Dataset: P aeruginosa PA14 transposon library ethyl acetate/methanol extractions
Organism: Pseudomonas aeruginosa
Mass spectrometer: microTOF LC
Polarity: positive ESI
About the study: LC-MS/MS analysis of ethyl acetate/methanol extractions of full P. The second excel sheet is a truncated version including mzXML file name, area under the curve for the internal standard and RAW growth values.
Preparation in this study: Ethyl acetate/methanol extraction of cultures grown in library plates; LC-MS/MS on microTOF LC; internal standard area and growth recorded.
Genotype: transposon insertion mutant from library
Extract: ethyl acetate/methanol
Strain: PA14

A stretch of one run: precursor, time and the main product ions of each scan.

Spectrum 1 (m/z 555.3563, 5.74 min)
m/z: 169.052, 187.060, 211.128, 237.139, 239.158, 313.092, 340.325, 357.186, 383.205, 385.216, 407.274, 409.288, 553.333, 555.351
Abund: 19, 18, 55, 18, 25, 20, 18, 57, 17, 27, 16, 56, 63, 100

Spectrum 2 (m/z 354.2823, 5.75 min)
m/z: 124.986, 130.009, 159.062, 160.075, 172.076, 174.996, 184.073, 186.076, 202.156, 240.229, 264.140, 270.288, 285.222, 352.271
Abund: 31, 27, 88, 23, 100, 23, 50, 27, 24, 21, 21, 21, 27, 63

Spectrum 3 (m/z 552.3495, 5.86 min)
m/z: 98.070, 121.102, 135.106, 181.158, 211.138, 239.155, 255.266, 357.179, 409.295, 411.198, 412.218, 493.165, 518.102, 535.330
Abund: 23, 29, 23, 24, 71, 50, 25, 42, 100, 54, 39, 29, 30, 25

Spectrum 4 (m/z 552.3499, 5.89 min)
m/z: 153.136, 163.147, 169.045, 171.138, 202.119, 211.127, 239.161, 302.207, 357.192, 379.242, 385.220, 392.804, 409.293, 434.296
Abund: 19, 40, 47, 39, 25, 84, 44, 22, 76, 21, 40, 27, 100, 24

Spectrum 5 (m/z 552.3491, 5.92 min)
m/z: 153.122, 171.139, 199.165, 211.128, 239.163, 255.134, 273.146, 317.108, 357.184, 376.380, 385.214, 409.293, 461.283, 550.619
Abund: 18, 11, 9, 56, 34, 8, 12, 9, 54, 8, 18, 100, 9, 9

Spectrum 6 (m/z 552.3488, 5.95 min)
m/z: 129.059, 153.126, 163.154, 171.143, 181.154, 199.163, 211.126, 239.164, 317.124, 357.187, 385.217, 409.284, 491.822, 550.632
Abund: 14, 33, 17, 12, 54, 23, 84, 15, 13, 77, 15, 100, 15, 19

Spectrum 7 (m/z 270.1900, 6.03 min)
m/z: 159.108, 172.110, 173.073, 175.054, 184.076, 185.086, 187.077, 188.064, 199.095, 203.045, 227.077, 270.194
Abund: 30, 34, 34, 33, 81, 73, 28, 30, 29, 38, 34, 100

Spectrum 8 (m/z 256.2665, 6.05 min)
m/z: 79.054, 81.067, 88.075, 92.907, 93.067, 102.093, 109.067, 115.092, 121.104, 130.118, 139.109, 175.063, 186.049, 201.078
Abund: 41, 41, 76, 52, 56, 35, 45, 43, 37, 40, 43, 39, 100, 40

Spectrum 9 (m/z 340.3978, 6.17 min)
m/z: 85.104, 95.082, 123.126, 129.102, 165.983, 185.069, 189.071, 214.085, 234.933, 238.129, 293.025, 296.253, 311.181, 317.202
Abund: 86, 79, 64, 86, 67, 79, 60, 62, 71, 100, 93, 69, 81, 62

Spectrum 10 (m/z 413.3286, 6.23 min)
m/z: 95.089, 114.055, 161.141, 162.065, 162.122, 163.154, 181.156, 189.071, 276.167, 283.256, 323.936, 351.265, 389.162, 413.323
Abund: 6, 8, 6, 7, 7, 5, 12, 7, 6, 7, 6, 7, 5, 100

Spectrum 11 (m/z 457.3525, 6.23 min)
m/z: 105.064, 111.087, 134.000, 198.098, 243.231, 286.187, 322.218, 326.845, 337.240, 379.267, 385.223, 417.212, 428.278
Abund: 49, 64, 100, 77, 51, 59, 69, 92, 49, 69, 82, 69, 49

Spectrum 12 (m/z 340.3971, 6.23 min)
m/z: 111.080, 154.939, 158.924, 186.062, 195.015, 201.069, 213.112, 223.099, 227.106, 243.182, 251.148
Abund: 69, 62, 56, 59, 67, 51, 64, 92, 100, 56, 51

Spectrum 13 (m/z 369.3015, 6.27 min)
m/z: 106.007, 135.124, 147.107, 164.149, 175.046, 181.085, 190.995, 208.043, 283.202, 285.297, 292.142, 319.238, 324.332, 369.299
Abund: 9, 11, 12, 11, 10, 10, 12, 12, 9, 11, 10, 10, 9, 100

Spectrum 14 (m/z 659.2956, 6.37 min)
m/z: 192.071, 224.042, 228.193, 272.188, 288.190, 299.223, 303.227, 329.189, 547.391, 581.213, 595.343
Abund: 77, 68, 65, 74, 94, 100, 100, 65, 74, 61, 97

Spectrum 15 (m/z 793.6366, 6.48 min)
m/z: 150.091, 164.102, 178.118, 192.137, 206.150, 220.168, 221.174, 222.181, 250.176, 251.181, 266.175, 362.302, 363.308, 406.296
Abund: 7, 4, 6, 6, 14, 10, 100, 9, 66, 11, 25, 13, 5, 11

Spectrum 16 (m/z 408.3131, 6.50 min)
m/z: 81.020, 82.028, 94.028, 136.067, 147.038, 151.092, 159.069, 164.103, 178.120, 206.151, 248.157, 250.177, 266.171, 376.071
Abund: 20, 8, 10, 8, 10, 16, 8, 11, 29, 24, 10, 100, 14, 8

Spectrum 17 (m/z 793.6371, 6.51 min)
m/z: 94.026, 150.088, 164.101, 178.118, 192.135, 206.147, 220.165, 221.175, 222.180, 250.178, 251.179, 266.173, 362.302, 406.297
Abund: 5, 6, 4, 7, 5, 7, 4, 61, 12, 100, 8, 22, 9, 5

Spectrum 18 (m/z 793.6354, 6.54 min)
m/z: 164.100, 165.111, 178.123, 192.137, 206.150, 220.167, 221.176, 222.181, 250.176, 251.188, 266.172, 294.173, 362.303, 406.325
Abund: 19, 11, 14, 16, 21, 32, 91, 34, 100, 11, 28, 13, 23, 12

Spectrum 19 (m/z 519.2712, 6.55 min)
m/z: 95.083, 116.066, 219.062, 250.059, 251.048, 252.060, 279.195, 307.106, 318.329, 363.168, 364.179, 409.206, 516.277, 517.379
Abund: 20, 18, 23, 18, 45, 35, 20, 55, 22, 90, 100, 20, 21, 28

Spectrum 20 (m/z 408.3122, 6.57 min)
m/z: 81.021, 94.026, 97.101, 108.043, 164.100, 167.069, 173.129, 178.126, 221.178, 222.139, 248.159, 250.174, 251.048, 251.176
Abund: 20, 16, 11, 17, 17, 13, 13, 17, 20, 12, 14, 100, 11, 16

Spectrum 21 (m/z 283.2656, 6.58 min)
m/z: 81.067, 93.074, 125.107, 135.111, 144.139, 149.140, 158.061, 161.044, 164.117, 175.074, 182.099, 186.059, 197.086, 226.097
Abund: 23, 21, 19, 19, 19, 18, 18, 19, 20, 18, 18, 37, 38, 100

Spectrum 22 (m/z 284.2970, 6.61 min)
m/z: 88.070, 102.087, 121.097, 146.059, 149.132, 174.051, 175.065, 183.065, 186.054, 226.098, 227.099, 252.109, 282.157, 284.294
Abund: 6, 11, 8, 13, 5, 14, 12, 7, 72, 23, 11, 5, 23, 100

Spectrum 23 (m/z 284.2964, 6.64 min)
m/z: 132.044, 149.132, 163.121, 175.060, 183.071, 186.054, 188.074, 198.089, 200.066, 222.081, 226.097, 227.102, 282.160, 284.294
Abund: 6, 7, 7, 17, 7, 48, 28, 12, 9, 7, 24, 12, 14, 100

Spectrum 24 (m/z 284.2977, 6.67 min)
m/z: 88.075, 102.093, 105.070, 119.088, 146.061, 175.058, 176.070, 183.070, 186.053, 188.066, 198.091, 200.067, 226.097, 282.158
Abund: 26, 12, 14, 9, 12, 15, 22, 15, 100, 17, 12, 14, 23, 13

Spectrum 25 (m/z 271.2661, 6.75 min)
m/z: 116.970, 159.064, 160.083, 162.057, 168.082, 172.079, 173.121, 184.076, 185.084, 186.059, 198.089, 210.094, 216.982, 269.178
Abund: 24, 63, 20, 18, 32, 65, 23, 100, 41, 51, 24, 24, 27, 20

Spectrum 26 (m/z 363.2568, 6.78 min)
m/z: 149.024, 149.130, 150.028, 197.005, 209.102, 246.143, 284.297, 317.306, 343.048
Abund: 100, 10, 12, 8, 7, 10, 8, 6, 5

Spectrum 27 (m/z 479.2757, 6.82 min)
m/z: 177.135, 239.153, 249.102, 254.076, 286.181, 293.266, 306.142, 322.241, 352.336, 435.279
Abund: 35, 38, 32, 46, 45, 32, 43, 32, 45, 100

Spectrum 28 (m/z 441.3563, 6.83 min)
m/z: 99.038, 122.102, 183.149, 214.174, 260.178, 283.277, 310.305, 383.200, 385.236, 401.276, 439.313, 441.353
Abund: 9, 5, 5, 7, 5, 7, 6, 7, 6, 14, 13, 100

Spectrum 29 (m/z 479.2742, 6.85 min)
m/z: 125.071, 126.150, 166.912, 200.997, 221.198, 223.203, 293.123, 307.191, 348.190, 437.316, 439.310, 455.292, 475.295, 479.267
Abund: 7, 8, 7, 9, 10, 7, 9, 8, 7, 10, 11, 8, 10, 100

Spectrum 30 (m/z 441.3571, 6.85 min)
m/z: 165.163, 216.109, 273.978, 301.122, 312.228, 357.083, 369.144, 399.317, 401.301, 422.370, 438.490, 439.310, 439.799, 441.352
Abund: 7, 8, 11, 10, 10, 11, 14, 7, 13, 7, 7, 17, 11, 100

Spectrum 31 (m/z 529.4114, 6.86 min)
m/z: 142.931, 162.057, 175.063, 230.190, 270.204, 272.135, 288.190, 314.236, 362.196, 369.364, 380.335, 393.221, 408.251, 529.404
Abund: 10, 8, 10, 13, 10, 14, 10, 13, 9, 12, 8, 8, 12, 100

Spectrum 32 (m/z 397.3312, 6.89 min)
m/z: 149.132, 175.147, 189.194, 211.061, 218.204, 264.172, 287.012, 325.234, 355.327, 397.326
Abund: 8, 3, 5, 9, 6, 5, 4, 6, 5, 100

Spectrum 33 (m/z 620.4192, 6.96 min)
m/z: 139.072, 166.082, 177.110, 193.150, 247.114, 250.805, 260.168, 272.167, 289.121, 296.198, 308.316, 336.188, 377.221, 617.362
Abund: 28, 32, 29, 29, 35, 46, 100, 35, 33, 29, 35, 34, 35, 29

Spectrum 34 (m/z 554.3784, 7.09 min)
m/z: 175.063, 217.132, 274.137, 288.137, 299.146, 299.355, 313.180, 348.369, 375.182, 464.382, 551.625, 552.370, 552.626, 554.372
Abund: 11, 10, 12, 11, 12, 10, 18, 11, 11, 13, 71, 11, 16, 100

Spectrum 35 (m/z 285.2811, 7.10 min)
m/z: 146.058, 147.071, 158.057, 159.069, 161.049, 174.051, 175.061, 176.064, 186.054, 187.054, 188.070, 201.079, 202.086, 215.080
Abund: 14, 6, 13, 10, 6, 19, 63, 10, 100, 10, 27, 15, 20, 8

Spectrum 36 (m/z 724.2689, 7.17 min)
m/z: 279.112, 288.190, 333.035, 399.076, 415.111, 435.114, 667.192, 669.192, 670.214, 683.231, 684.233, 685.231, 686.227, 722.336
Abund: 5, 5, 7, 5, 6, 5, 8, 6, 8, 100, 29, 28, 12, 4

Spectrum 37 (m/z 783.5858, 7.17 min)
m/z: 301.140, 393.297, 394.300, 395.302, 413.266, 414.268
Abund: 6, 100, 19, 4, 75, 18

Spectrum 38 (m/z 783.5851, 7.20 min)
m/z: 301.140, 393.299, 394.299, 395.304, 413.266, 414.269
Abund: 6, 100, 22, 3, 58, 14

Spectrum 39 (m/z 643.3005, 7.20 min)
m/z: 203.109, 220.195, 233.227, 258.146, 260.168, 265.178, 283.269, 284.266, 286.182, 313.288, 363.302, 424.286, 453.445, 478.331
Abund: 31, 29, 37, 59, 100, 47, 70, 29, 59, 38, 39, 32, 38, 30

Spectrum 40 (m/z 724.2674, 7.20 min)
m/z: 333.034, 359.048, 361.045, 377.069, 399.069, 413.265, 415.114, 667.202, 668.202, 669.202, 683.231, 684.238, 685.231, 686.226
Abund: 4, 6, 5, 6, 7, 4, 6, 19, 4, 5, 100, 24, 28, 9

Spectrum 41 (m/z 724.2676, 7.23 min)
m/z: 331.286, 335.032, 351.087, 359.043, 360.065, 413.252, 415.113, 433.132, 627.156, 667.209, 683.232, 684.237, 685.230, 686.234
Abund: 7, 6, 8, 16, 9, 9, 12, 10, 8, 23, 100, 41, 37, 11

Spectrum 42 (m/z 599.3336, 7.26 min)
m/z: 260.164, 261.166, 286.175, 335.254, 599.326
Abund: 49, 6, 2, 2, 100

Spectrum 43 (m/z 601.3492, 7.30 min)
m/z: 260.159, 599.323
Abund: 7, 100

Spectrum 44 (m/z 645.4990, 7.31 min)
m/z: 146.027, 260.162, 261.268, 286.187, 288.190, 354.318, 582.165, 584.829, 601.340, 602.343, 603.349, 604.347, 643.466, 645.490
Abund: 4, 17, 4, 4, 3, 3, 5, 6, 89, 74, 16, 4, 4, 100

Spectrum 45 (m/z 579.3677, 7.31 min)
m/z: 315.103, 337.100, 393.163, 409.168, 449.222, 450.229, 451.236, 465.213, 466.210, 505.286, 506.286, 521.275, 522.288, 577.373
Abund: 13, 31, 41, 9, 100, 38, 10, 13, 8, 97, 47, 15, 9, 10

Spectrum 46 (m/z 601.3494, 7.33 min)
m/z: 81.027, 123.119, 177.118, 260.166, 286.160, 288.189, 311.282, 313.208, 414.301, 445.256, 525.381, 571.419, 599.326, 599.545
Abund: 10, 12, 12, 43, 11, 18, 11, 13, 11, 11, 12, 20, 100, 20

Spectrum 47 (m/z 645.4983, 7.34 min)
m/z: 100.107, 255.235, 260.163, 262.165, 309.318, 326.857, 327.191, 352.138, 355.255, 449.233, 475.379, 601.340, 602.344, 603.343
Abund: 9, 7, 40, 7, 8, 8, 7, 7, 7, 7, 11, 100, 60, 28

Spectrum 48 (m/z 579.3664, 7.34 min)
m/z: 109.101, 175.156, 214.090, 315.108, 337.087, 393.154, 449.227, 450.229, 505.280, 506.289, 507.291, 508.383, 536.325, 579.365
Abund: 12, 13, 13, 15, 12, 24, 81, 54, 100, 13, 16, 12, 23, 21

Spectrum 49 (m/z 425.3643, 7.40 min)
m/z: 133.057, 229.195, 391.252, 393.280, 394.265, 407.295, 408.291, 422.339, 423.326, 425.359
Abund: 3, 3, 3, 3, 3, 5, 5, 3, 78, 100

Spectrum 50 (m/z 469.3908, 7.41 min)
m/z: 116.062, 159.020, 172.117, 241.188, 245.194, 265.167, 270.242, 283.256, 287.239, 289.198, 467.335, 467.432, 467.522, 469.386
Abund: 4, 4, 12, 6, 4, 4, 5, 4, 5, 4, 4, 4, 5, 100

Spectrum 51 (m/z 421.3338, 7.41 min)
m/z: 109.107, 121.034, 138.089, 149.025, 163.113, 175.139, 191.171, 219.209, 220.167, 298.165, 371.352, 407.290, 419.343, 421.334
Abund: 15, 18, 11, 100, 11, 13, 10, 18, 12, 13, 11, 11, 14, 25

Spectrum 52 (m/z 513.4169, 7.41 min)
m/z: 116.052, 145.096, 172.114, 215.071, 286.041, 315.175, 330.845, 380.410, 401.225, 454.423, 471.109, 510.333, 511.390, 513.415
Abund: 13, 11, 19, 14, 22, 13, 14, 12, 16, 12, 24, 11, 34, 100

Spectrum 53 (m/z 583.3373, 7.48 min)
m/z: 82.069, 161.053, 171.139, 171.990, 216.119, 217.076, 234.221, 255.226, 421.351, 441.191, 442.223, 497.283, 539.321, 583.331
Abund: 4, 5, 4, 4, 4, 4, 4, 4, 4, 4, 4, 11, 6, 100

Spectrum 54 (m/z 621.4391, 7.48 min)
m/z: 190.045, 286.184, 311.287, 390.308, 393.146, 408.768, 449.218, 495.297, 505.290, 583.331, 610.620, 618.615, 619.370, 621.435
Abund: 6, 7, 6, 5, 4, 5, 6, 14, 4, 24, 5, 5, 8, 100

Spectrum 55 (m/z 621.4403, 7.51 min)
m/z: 205.113, 324.088, 372.190, 392.238, 393.164, 408.370, 495.304, 496.292, 521.287, 574.383, 583.328, 606.345, 619.359, 621.432
Abund: 2, 2, 2, 2, 6, 3, 6, 3, 2, 3, 8, 3, 4, 100

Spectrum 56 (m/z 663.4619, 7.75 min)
m/z: 290.031, 307.100, 327.077, 383.140, 384.136, 439.201, 440.197, 495.261, 496.260, 497.270, 551.324, 552.330, 607.387, 608.390
Abund: 4, 5, 12, 45, 10, 34, 11, 100, 28, 9, 49, 13, 42, 15

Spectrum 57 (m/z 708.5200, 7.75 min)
m/z: 148.121, 383.133, 439.197, 441.199, 495.261, 496.263, 551.322, 552.329, 607.383, 608.386, 609.414, 655.593, 663.446, 664.475
Abund: 11, 19, 31, 11, 100, 15, 47, 31, 52, 28, 10, 9, 30, 15

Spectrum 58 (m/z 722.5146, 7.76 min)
m/z: 383.135, 439.200, 440.191, 495.259, 496.264, 507.016, 551.320, 552.321, 607.393, 608.389, 663.460, 664.452, 685.428, 686.432
Abund: 13, 27, 12, 61, 21, 10, 55, 20, 37, 37, 27, 21, 100, 26

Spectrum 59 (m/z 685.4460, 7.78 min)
m/z: 253.305, 295.958, 440.209, 496.265, 498.282, 529.437, 552.336, 603.693, 608.407, 609.381, 645.973, 665.444, 683.513, 685.440
Abund: 1, 1, 1, 1, 1, 1, 1, 1, 1, 2, 1, 1, 1, 100

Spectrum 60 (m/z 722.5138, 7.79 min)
m/z: 327.077, 383.126, 439.212, 440.215, 495.268, 496.277, 497.265, 551.331, 552.323, 607.387, 608.400, 663.472, 685.439, 686.436
Abund: 8, 11, 20, 9, 45, 17, 11, 54, 10, 45, 21, 17, 100, 19

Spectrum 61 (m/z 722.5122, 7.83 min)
m/z: 255.247, 384.144, 439.207, 475.312, 495.267, 496.273, 551.331, 552.340, 607.393, 608.394, 663.450, 664.452, 685.432, 686.449
Abund: 5, 5, 16, 5, 57, 5, 36, 18, 33, 8, 15, 6, 100, 8

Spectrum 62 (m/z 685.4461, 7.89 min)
m/z: 252.969, 361.069, 414.184, 440.199, 495.261, 496.260, 497.249, 551.333, 552.345, 553.341, 608.383, 609.405, 660.469, 681.777
Abund: 69, 66, 57, 55, 60, 58, 60, 55, 67, 73, 100, 58, 48, 45

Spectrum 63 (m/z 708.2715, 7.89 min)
m/z: 223.051, 385.073, 433.108, 439.198, 495.259, 496.267, 551.325, 552.324, 607.382, 608.386, 663.456, 667.237, 668.248, 669.226
Abund: 8, 8, 16, 11, 25, 12, 29, 13, 27, 11, 14, 100, 23, 52

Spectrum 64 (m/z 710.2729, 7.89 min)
m/z: 299.030, 439.200, 440.199, 495.265, 551.324, 552.324, 607.392, 608.393, 651.201, 663.455, 667.240, 668.248, 669.230, 670.232
Abund: 15, 32, 12, 46, 31, 15, 27, 16, 22, 12, 100, 26, 59, 21

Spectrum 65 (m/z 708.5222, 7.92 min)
m/z: 312.714, 335.064, 439.205, 495.263, 496.269, 551.337, 552.329, 607.389, 608.396, 609.399, 663.456, 664.452, 667.236, 670.216
Abund: 11, 12, 40, 85, 24, 79, 30, 100, 41, 12, 33, 18, 36, 11

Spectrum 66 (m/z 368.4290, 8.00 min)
m/z: 171.097, 268.270, 284.298, 295.245, 321.224, 366.294, 368.424
Abund: 5, 11, 5, 6, 7, 4, 100

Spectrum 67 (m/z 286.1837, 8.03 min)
m/z: 146.061, 150.052, 156.076, 159.060, 175.061, 176.062, 184.108, 186.058, 188.071, 200.107, 201.070, 202.085, 240.229, 284.323
Abund: 29, 16, 14, 13, 90, 28, 13, 100, 46, 14, 14, 15, 34, 18

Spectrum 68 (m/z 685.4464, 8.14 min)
m/z: 260.160, 300.248, 476.477, 493.418, 525.512, 553.352, 629.351, 630.448, 634.439, 637.509, 681.460, 683.627
Abund: 100, 68, 71, 82, 65, 68, 82, 71, 71, 59, 56, 59

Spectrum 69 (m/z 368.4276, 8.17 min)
m/z: 207.051, 324.323, 325.348, 351.181
Abund: 49, 100, 36, 60

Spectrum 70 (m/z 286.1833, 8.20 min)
m/z: 106.066, 146.060, 158.097, 160.042, 161.039, 175.060, 176.072, 186.056, 188.069, 198.088, 200.099, 202.088, 242.119
Abund: 24, 24, 16, 16, 15, 47, 16, 100, 44, 35, 17, 22, 15

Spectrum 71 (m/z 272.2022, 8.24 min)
m/z: 148.020, 159.067, 168.074, 172.068, 173.086, 175.062, 184.077, 188.070, 189.078, 190.079, 200.066, 255.152, 270.180, 272.198
Abund: 11, 10, 5, 24, 8, 8, 9, 8, 8, 8, 7, 9, 19, 100

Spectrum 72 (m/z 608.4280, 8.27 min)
m/z: 163.153, 205.093, 260.156, 287.151, 319.249, 320.252, 355.050, 406.308, 565.477, 566.340, 569.545, 605.397, 605.493, 606.674
Abund: 36, 39, 30, 45, 49, 31, 46, 31, 37, 51, 31, 51, 100, 28

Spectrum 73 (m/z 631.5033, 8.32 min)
m/z: 177.087, 253.143, 306.146, 307.136, 362.182, 418.247, 419.255, 474.314, 475.314, 530.373, 531.376, 586.434, 587.439, 588.455
Abund: 21, 11, 8, 8, 18, 37, 13, 100, 21, 53, 35, 41, 15, 10

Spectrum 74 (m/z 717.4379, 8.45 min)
m/z: 137.094, 164.010, 260.159, 313.276, 425.467, 441.216, 442.208, 497.279, 498.279, 575.495, 577.517, 578.511, 579.511, 613.802
Abund: 8, 8, 8, 8, 7, 9, 8, 100, 28, 13, 47, 19, 7, 7
